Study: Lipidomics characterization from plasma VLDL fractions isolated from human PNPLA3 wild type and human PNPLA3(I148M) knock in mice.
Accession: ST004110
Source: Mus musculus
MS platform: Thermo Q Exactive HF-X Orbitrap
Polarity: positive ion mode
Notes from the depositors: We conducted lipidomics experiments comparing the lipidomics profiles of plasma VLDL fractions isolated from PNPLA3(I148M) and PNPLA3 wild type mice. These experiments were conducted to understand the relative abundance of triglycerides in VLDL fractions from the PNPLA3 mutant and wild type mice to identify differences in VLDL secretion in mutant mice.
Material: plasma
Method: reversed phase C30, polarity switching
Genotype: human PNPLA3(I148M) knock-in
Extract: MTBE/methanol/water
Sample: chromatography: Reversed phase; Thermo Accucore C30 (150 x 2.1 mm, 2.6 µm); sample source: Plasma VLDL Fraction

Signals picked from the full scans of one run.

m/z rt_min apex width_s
701.583 24.57 1.1e5 5
204.134 24.57 1.1e5 8
343.235 24.57 1.1e5 7
210.098 24.58 2.3e5 173
440.314 24.58 1.8e5 17
235.118 24.58 1.6e5 6
252.181 24.58 1.5e5 33
341.230 24.58 1.5e5 34
496.385 24.58 1.4e5 6
270.156 24.58 1.4e5 7
207.085 24.60 3.6e5 151
453.398 24.60 1.6e5 10
287.147 24.61 2.6e5 154
744.674 24.61 2.3e5 79
341.157 24.61 2.2e5 112
367.171 24.61 1.3e5 7
475.394 24.63 1.9e5 9
242.125 24.63 1.5e5 24
293.197 24.63 1.5e5 8
674.620 24.63 1.4e5 12
814.715 24.64 3.3e5 145
299.219 24.64 1.8e5 10
293.172 24.64 1.6e5 12
509.475 24.64 1.3e5 11
251.125 24.65 1.5e5 20
274.151 24.65 1.2e5 9
266.148 24.67 2.0e5 39
240.153 24.67 1.8e5 31
263.187 24.67 1.7e5 16
224.150 24.67 1.5e5 7
327.202 24.67 1.5e5 10
477.479 24.68 1.5e5 16
429.319 24.68 1.4e5 10
339.250 24.68 1.3e5 21
228.190 24.68 1.1e5 4
373.183 24.70 1.8e5 77
291.254 24.70 1.6e5 15
361.233 24.70 1.1e5 6
542.427 24.71 1.8e5 34
1050.134 24.71 1.7e5 40
466.376 24.71 1.6e5 28
969.890 24.71 1.5e5 10
271.176 24.71 1.4e5 3
235.192 24.71 1.3e5 13
216.146 24.71 1.2e5 8
227.100 24.73 4.1e5 149
344.176 24.73 4.0e5 147
281.172 24.73 2.0e5 31
322.272 24.73 1.7e5 6
990.866 24.74 2.5e5 144
301.126 24.74 1.8e5 18
249.133 24.74 1.7e5 9
323.219 24.74 1.6e5 12
211.144 24.74 1.6e5 9
285.192 24.74 1.3e5 8
243.170 24.74 1.3e5 6
313.198 24.76 1.7e5 10
740.577 24.77 2.6e5 97
765.720 24.77 2.0e5 52
875.756 24.77 1.7e5 34
689.643 24.77 1.6e5 9
563.534 24.79 1.8e5 52
270.156 24.79 1.8e5 13
365.155 24.79 1.7e5 17
367.171 24.79 1.7e5 11
533.541 24.79 1.7e5 25
205.075 24.79 1.6e5 7
1182.184 24.79 1.5e5 5
214.217 24.80 1.9e5 12
571.462 24.80 1.9e5 52
329.157 24.80 1.8e5 25
769.692 24.80 1.7e5 18
321.166 24.80 1.5e5 17
252.145 24.80 1.5e5 6
1078.166 24.80 1.3e5 9
263.082 24.82 2.2e5 135
668.618 24.82 2.0e5 47
275.147 24.82 1.6e5 15
225.207 24.82 1.6e5 24
751.633 24.83 2.7e5 143
235.118 24.83 1.9e5 11
432.238 24.83 1.9e5 55
667.663 24.83 1.8e5 39
339.139 24.84 4.8e5 219
354.285 24.86 1.7e5 10
263.112 24.86 1.4e5 10
701.583 24.86 1.2e5 9
1098.089 24.87 3.7e5 173
452.358 24.87 2.3e5 66
1077.163 24.87 1.7e5 5
228.146 24.87 1.5e5 12
798.720 24.89 1.8e5 11
524.367 24.89 1.8e5 22
373.183 24.89 1.7e5 8
378.321 24.89 1.7e5 12
240.153 24.89 1.7e5 14
308.243 24.90 2.3e5 130
293.172 24.90 1.7e5 26
250.129 24.90 1.5e5 12
245.161 24.90 1.4e5 8
